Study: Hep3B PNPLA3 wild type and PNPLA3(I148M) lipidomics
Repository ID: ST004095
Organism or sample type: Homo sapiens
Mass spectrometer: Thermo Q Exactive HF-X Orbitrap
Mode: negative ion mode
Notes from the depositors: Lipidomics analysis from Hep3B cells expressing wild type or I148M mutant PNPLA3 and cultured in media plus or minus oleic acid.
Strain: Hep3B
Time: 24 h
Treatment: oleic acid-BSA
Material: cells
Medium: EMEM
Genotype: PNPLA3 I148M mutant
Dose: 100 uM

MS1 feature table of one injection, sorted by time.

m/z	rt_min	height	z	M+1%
816.611	15.67	1.8e5	-	-
1129.625	15.67	1.3e5	-	-
754.577	15.67	8.0e4	-	-
1259.584	15.67	5.8e4	-	-
842.632	15.67	5.3e4	-	-
650.518	15.67	4.2e4	-	-
749.602	15.67	3.9e4	-	-
677.545	15.69	1.7e5	-	-
1124.613	15.69	8.7e4	-	-
592.567	15.69	8.4e4	-	-
703.591	15.69	7.4e4	-	-
1191.594	15.69	7.4e4	-	-
693.652	15.70	2.9e5	1	62
761.639	15.70	1.9e5	1	50
865.044	15.70	1.1e5	-	-
1075.885	15.70	9.9e4	1	63
1009.624	15.70	9.7e4	-	-
795.589	15.70	6.4e4	-	-
556.501	15.70	6.1e4	-	-
440.418	15.70	6.0e4	-	-
1061.637	15.71	3.0e5	-	-
1095.853	15.71	3.0e5	1	82
777.635	15.71	2.7e5	1	49
847.649	15.71	2.5e5	1	45
909.690	15.71	1.3e5	1	69
1738.338	15.71	1.2e5	1	109
850.401	15.71	1.1e5	-	-
943.711	15.71	1.1e5	-	-
657.474	15.71	1.0e5	-	-
1029.872	15.71	9.7e4	-	-
1197.612	15.71	7.7e4	-	-
748.619	15.71	6.7e4	-	-
851.390	15.71	6.1e4	-	-
841.625	15.71	5.6e4	-	-
1078.620	15.71	5.1e4	-	-
941.638	15.73	2.0e5	1	76
1055.621	15.73	1.8e5	1	63
792.613	15.73	1.7e5	-	-
858.137	15.73	1.4e5	1	55
858.580	15.73	1.4e5	-	-
473.282	15.73	1.2e5	-	-
1123.608	15.73	1.1e5	-	-
1806.325	15.73	8.7e4	1	83
214.419	15.73	8.3e4	-	-
812.585	15.73	8.2e4	-	-
1039.643	15.73	7.5e4	1	72
678.549	15.73	7.4e4	-	-
236.105	15.73	7.3e4	-	-
214.425	15.73	6.8e4	-	-
1875.314	15.73	5.6e4	-	-
214.670	15.73	5.5e4	-	-
1107.631	15.73	5.5e4	-	-
983.616	15.73	4.6e4	-	-
359.071	15.73	4.5e4	-	-
709.646	15.74	2.9e5	-	-
769.572	15.74	2.6e5	-	-
971.656	15.74	1.7e5	1	75
701.585	15.74	1.7e5	-	-
796.587	15.74	1.3e5	-	-
857.235	15.74	1.1e5	3	229
649.514	15.74	1.0e5	-	-
1007.898	15.74	9.7e4	-	-
791.612	15.74	8.0e4	-	-
1051.826	15.74	7.9e4	1	84
727.599	15.74	7.3e4	-	-
858.220	15.74	7.3e4	-	-
757.648	15.74	7.2e4	-	-
723.498	15.74	5.5e4	-	-
215.092	15.74	5.2e4	-	-
293.176	15.76	3.2e5	1	23
874.667	15.76	2.0e5	1	55
857.598	15.76	1.7e5	-	-
214.492	15.76	1.6e5	-	-
499.435	15.76	1.4e5	-	-
581.527	15.76	1.4e5	1	49
743.596	15.76	1.3e5	1	48
1010.633	15.76	7.2e4	-	-
207.088	15.76	6.8e4	-	-
778.566	15.76	6.6e4	-	-
462.322	15.76	5.2e4	-	-
297.162	15.76	4.5e4	-	-
840.573	15.77	3.3e5	1	57
1611.276	15.77	1.5e5	1	106
928.562	15.77	1.2e5	-	-
983.840	15.77	1.2e5	1	79
915.635	15.77	1.0e5	-	-
908.563	15.77	8.4e4	1	73
829.592	15.77	8.1e4	-	-
1585.258	15.77	6.6e4	1	130
214.675	15.77	4.9e4	-	-
311.223	15.77	4.9e4	-	-
315.254	15.77	4.7e4	-	-
988.636	15.79	2.4e5	1	35
934.578	15.79	2.3e5	1	51
735.582	15.79	2.0e5	-	-
481.332	15.79	1.9e5	1	31
811.581	15.79	1.6e5	-	-
1130.629	15.79	9.0e4	-	-
702.587	15.79	8.9e4	-	-
742.633	15.79	8.8e4	-	-
221.154	15.79	8.2e4	-	-
539.505	15.79	7.1e4	-	-
912.587	15.79	7.0e4	-	-
944.716	15.79	6.8e4	-	-
1008.900	15.79	6.0e4	-	-
485.420	15.79	5.7e4	-	-
713.538	15.79	5.6e4	-	-
902.545	15.79	5.5e4	-	-
681.613	15.79	5.3e4	-	-
409.311	15.79	5.0e4	-	-
271.228	15.79	4.6e4	-	-
723.626	15.79	3.9e4	-	-
1234.764	15.80	1.6e5	1	67
710.650	15.80	1.4e5	-	-
496.482	15.80	1.0e5	-	-
685.506	15.80	9.6e4	-	-
676.589	15.80	7.5e4	-	-
611.562	15.80	6.7e4	-	-
455.410	15.80	6.3e4	-	-
773.634	15.80	5.3e4	-	-
302.831	15.80	5.1e4	-	-
283.191	15.80	4.7e4	-	-
1399.866	15.82	3.3e5	1	55
618.583	15.82	2.0e5	1	38
738.587	15.82	1.8e5	1	34
670.600	15.82	1.3e5	-	-
206.972	15.82	1.3e5	-	-
929.564	15.82	7.2e4	-	-
1477.875	15.82	6.5e4	1	116
772.629	15.82	5.8e4	-	-
295.228	15.82	4.6e4	-	-
758.649	15.82	4.2e4	-	-
235.932	15.82	3.8e4	-	-
846.601	15.83	2.1e5	1	72
654.560	15.83	1.9e5	1	36
681.579	15.83	1.5e5	-	-
1120.775	15.83	8.7e4	-	-
1129.746	15.83	8.2e4	-	-
800.653	15.83	4.8e4	-	-
665.559	15.83	4.3e4	-	-
691.568	15.85	1.9e5	1	50
746.571	15.85	1.3e5	1	43
367.264	15.85	8.3e4	-	-
1197.612	15.85	5.7e4	-	-
803.564	15.85	4.8e4	-	-
1040.645	15.85	4.6e4	-	-
814.562	15.85	4.4e4	-	-
285.207	15.85	3.9e4	-	-
645.150	15.85	3.7e4	-	-
896.644	15.86	2.8e5	1	50
818.630	15.86	1.2e5	1	51
782.651	15.86	9.1e4	-	-
647.466	15.86	5.3e4	-	-
711.653	15.86	3.8e4	-	-
1198.805	15.88	1.7e5	1	78
667.604	15.88	6.5e4	-	-
215.092	15.88	3.8e4	-	-
678.603	15.88	3.6e4	-	-
1124.613	15.89	5.9e4	-	-
859.732	15.89	4.5e4	-	-
870.621	15.91	2.4e5	1	68
928.627	15.91	1.1e5	1	56
916.604	15.91	5.4e4	1	54
858.628	15.92	2.1e5	-	-
1644.337	15.92	5.2e4	-	-
777.548	15.92	3.7e4	-	-
214.489	15.94	9.3e4	-	-
834.670	15.95	3.3e5	-	-
868.644	15.95	1.9e5	1	69
954.642	15.95	1.2e5	-	-
831.603	15.95	9.4e4	-	-
951.676	15.95	6.5e4	-	-
650.517	15.95	4.1e4	-	-
1008.901	15.95	3.9e4	-	-
967.635	15.97	2.6e5	1	51
742.575	15.97	8.6e4	-	-
1103.610	15.97	7.7e4	-	-
1645.339	15.97	5.3e4	-	-
780.593	15.97	5.1e4	-	-
874.631	15.97	4.9e4	-	-
789.549	15.97	4.1e4	-	-
230.986	15.97	3.9e4	-	-
807.608	15.98	6.4e4	-	-
945.640	15.98	5.4e4	1	48
1030.610	15.98	4.5e4	-	-
916.635	15.98	3.8e4	-	-
640.589	16.00	1.2e5	1	36
961.620	16.00	1.0e5	1	59
821.632	16.00	8.5e4	-	-
955.644	16.00	7.3e4	-	-
895.663	16.00	6.6e4	-	-
826.633	16.00	5.6e4	-	-
835.673	16.00	5.4e4	-	-
832.100	16.00	4.8e4	-	-
952.682	16.00	3.9e4	-	-
1035.623	16.01	1.1e5	1	71
708.577	16.01	8.9e4	-	-
733.581	16.01	8.0e4	-	-
1097.591	16.01	4.4e4	-	-
778.620	16.03	2.2e5	1	49
710.629	16.03	1.8e5	1	63
1029.606	16.03	6.1e4	-	-
902.657	16.03	4.0e4	-	-
210.969	16.04	4.0e4	-	-
831.733	16.06	7.7e4	-	-
639.595	16.06	6.9e4	-	-
786.602	16.06	5.8e4	-	-
1056.736	16.06	3.9e4	-	-
1171.598	16.07	4.0e4	-	-
783.615	16.07	3.9e4	-	-
675.443	16.07	3.7e4	-	-
1337.866	16.09	1.3e5	1	91
668.576	16.09	1.2e5	1	53
835.627	16.09	8.7e4	-	-
218.878	16.09	6.9e4	-	-
1373.843	16.09	5.6e4	1	81
654.580	16.09	4.5e4	-	-
303.913	16.09	3.9e4	-	-
844.607	16.10	3.1e5	1	54
695.596	16.10	1.5e5	1	39
407.169	16.10	1.0e5	-	-
632.599	16.10	9.1e4	-	-
1519.843	16.10	7.6e4	1	44
1004.725	16.10	6.8e4	1	67
629.443	16.10	6.1e4	-	-
1538.352	16.10	5.0e4	1	101
1076.888	16.10	4.2e4	-	-
267.010	16.10	4.2e4	-	-
245.983	16.10	3.8e4	-	-
787.606	16.10	3.6e4	-	-
792.587	16.12	1.4e5	1	43
854.673	16.13	2.1e5	1	69
834.622	16.13	1.9e5	-	-
776.603	16.13	1.6e5	-	-
894.660	16.13	1.4e5	-	-
936.671	16.13	9.9e4	1	64
708.616	16.13	9.2e4	1	42
778.640	16.13	8.2e4	-	-
1150.783	16.13	7.0e4	1	58
922.661	16.13	6.9e4	1	48
662.609	16.13	5.8e4	1	49
387.103	16.13	3.7e4	-	-
1264.776	16.14	1.4e5	1	63
890.589	16.14	1.3e5	1	61
1189.766	16.14	5.7e4	-	-
1055.733	16.14	5.4e4	-	-
839.620	16.14	4.1e4	-	-
658.478	16.14	3.7e4	-	-
660.594	16.16	4.8e4	-	-
643.458	16.16	3.9e4	-	-
1332.763	16.16	3.8e4	-	-
1274.796	16.17	2.3e5	1	79
1160.805	16.17	9.9e4	1	57
710.651	16.17	5.9e4	-	-
1510.936	16.17	5.6e4	1	75
1342.783	16.17	4.9e4	1	112
694.599	16.17	4.9e4	-	-
684.616	16.17	4.5e4	1	52
848.614	16.19	1.0e5	-	-
752.603	16.19	8.8e4	1	42
692.620	16.20	3.0e5	1	45
764.603	16.20	2.2e5	1	57
696.615	16.20	9.7e4	1	50
704.584	16.20	4.3e4	-	-
636.594	16.20	4.2e4	-	-
314.112	16.22	4.9e4	-	-
682.595	16.22	3.8e4	-	-
1168.794	16.23	5.4e4	1	50
792.615	16.23	3.7e4	-	-
868.689	16.26	9.5e4	1	42
736.585	16.26	9.5e4	-	-
928.681	16.26	6.5e4	1	33
640.590	16.26	4.4e4	-	-
401.083	16.26	3.7e4	-	-
1044.857	16.26	3.6e4	-	-
704.621	16.28	1.1e5	1	47
719.586	16.28	7.4e4	-	-
799.666	16.30	5.1e4	1	48
642.560	16.30	4.2e4	-	-
750.586	16.31	4.2e4	-	-
1034.737	16.33	2.9e5	1	62
806.605	16.33	4.6e4	-	-
988.730	16.33	4.4e4	-	-
734.593	16.36	1.0e5	-	-
666.604	16.37	1.1e5	1	43
1051.828	16.37	1.1e5	1	79
748.615	16.37	4.3e4	-	-
983.840	16.39	1.1e5	1	85
850.633	16.39	1.0e5	1	57
812.619	16.40	2.1e5	-	-
1221.820	16.40	1.2e5	1	74
912.670	16.40	5.7e4	-	-
1175.817	16.40	4.6e4	-	-
1134.787	16.42	3.1e5	1	66
1316.768	16.42	2.7e5	1	66
481.332	16.42	1.3e5	1	38
473.283	16.42	1.1e5	1	32
1197.783	16.42	8.5e4	1	65
1264.752	16.42	7.3e4	1	107
214.490	16.42	6.6e4	-	-
567.536	16.42	6.2e4	-	-
1044.757	16.42	4.5e4	1	85
1332.737	16.42	4.3e4	1	88
1452.740	16.42	3.7e4	-	-
1170.765	16.43	1.9e5	1	54
737.577	16.43	1.4e5	1	30
1384.756	16.43	1.0e5	1	65
211.097	16.43	6.0e4	-	-
1310.751	16.43	5.4e4	1	89
513.451	16.43	4.7e4	-	-
249.033	16.43	4.7e4	-	-
1238.750	16.43	4.6e4	-	-
552.545	16.43	4.4e4	-	-
499.435	16.45	1.4e5	-	-
693.569	16.45	1.0e5	1	64
583.530	16.45	8.6e4	1	39
528.470	16.45	7.8e4	-	-
221.154	16.45	6.8e4	-	-
236.105	16.45	6.5e4	-	-
1494.939	16.45	5.5e4	1	82
485.420	16.45	5.3e4	-	-
248.945	16.45	5.2e4	-	-
277.145	16.45	4.1e4	-	-
385.939	16.45	4.0e4	-	-
692.620	16.46	3.1e5	1	41
760.609	16.46	1.8e5	1	55
368.962	16.46	9.2e4	-	-
362.941	16.46	4.3e4	-	-
248.886	16.46	4.2e4	-	-
886.708	16.48	5.3e4	-	-
910.659	16.49	1.1e5	1	49
668.577	16.49	8.7e4	-	-
632.599	16.49	5.0e4	-	-
834.679	16.51	1.8e5	-	-
874.701	16.51	8.7e4	1	46
939.679	16.51	6.4e4	-	-
695.596	16.51	4.9e4	-	-
748.605	16.52	1.7e5	1	41
711.560	16.52	5.1e4	-	-
779.548	16.52	3.9e4	-	-
835.682	16.55	4.9e4	-	-
326.187	16.55	4.0e4	-	-
248.890	16.55	3.8e4	-	-
730.577	16.57	2.0e5	1	48
1206.810	16.57	1.1e5	1	73
776.603	16.57	5.2e4	-	-
708.615	16.57	4.9e4	-	-
786.602	16.58	2.6e5	1	53
824.619	16.58	1.7e5	1	63
719.586	16.58	1.1e5	-	-
824.579	16.58	4.6e4	-	-
1397.888	16.60	1.1e5	1	75
854.591	16.60	3.9e4	-	-
485.000	16.62	1.2e5	-	-
796.631	16.62	6.9e4	-	-
242.994	16.62	5.8e4	-	-
624.593	16.63	1.9e5	1	46
214.495	16.63	7.9e4	-	-
372.902	16.63	5.3e4	-	-
1191.782	16.65	9.6e4	1	57
728.642	16.65	8.8e4	-	-
848.616	16.65	5.1e4	-	-
877.700	16.65	3.8e4	-	-
556.881	16.65	3.8e4	-	-
214.491	16.66	1.5e5	-	-
778.658	16.66	1.5e5	-	-
1331.212	16.66	7.3e4	-	-
790.602	16.66	6.9e4	1	65
697.964	16.66	6.7e4	-	-
687.336	16.66	6.0e4	-	-
718.616	16.66	5.6e4	-	-
332.922	16.66	5.5e4	-	-
302.828	16.66	5.3e4	-	-
874.656	16.66	4.1e4	-	-
668.593	16.66	3.7e4	-	-
654.605	16.68	1.1e5	-	-
1340.238	16.68	1.1e5	-	-
786.661	16.68	6.1e4	-	-
1086.729	16.68	5.8e4	-	-
701.511	16.68	5.1e4	-	-
859.630	16.68	4.6e4	-	-
722.591	16.69	1.1e5	-	-
713.538	16.69	4.8e4	-	-
228.963	16.69	3.9e4	-	-
981.651	16.71	1.1e5	-	-
874.596	16.71	5.8e4	-	-
275.076	16.71	5.6e4	-	-
1195.813	16.71	4.0e4	-	-
836.617	16.72	1.4e5	1	53
1001.843	16.72	7.7e4	1	68
742.632	16.72	6.1e4	1	66
913.663	16.74	3.1e5	1	59
991.902	16.74	1.3e5	1	69
785.654	16.74	1.2e5	-	-
1029.869	16.74	1.2e5	1	34
1059.891	16.74	1.1e5	1	84
1125.850	16.74	5.3e4	1	85
940.677	16.74	5.1e4	-	-
826.679	16.74	4.2e4	-	-
749.607	16.74	3.7e4	-	-
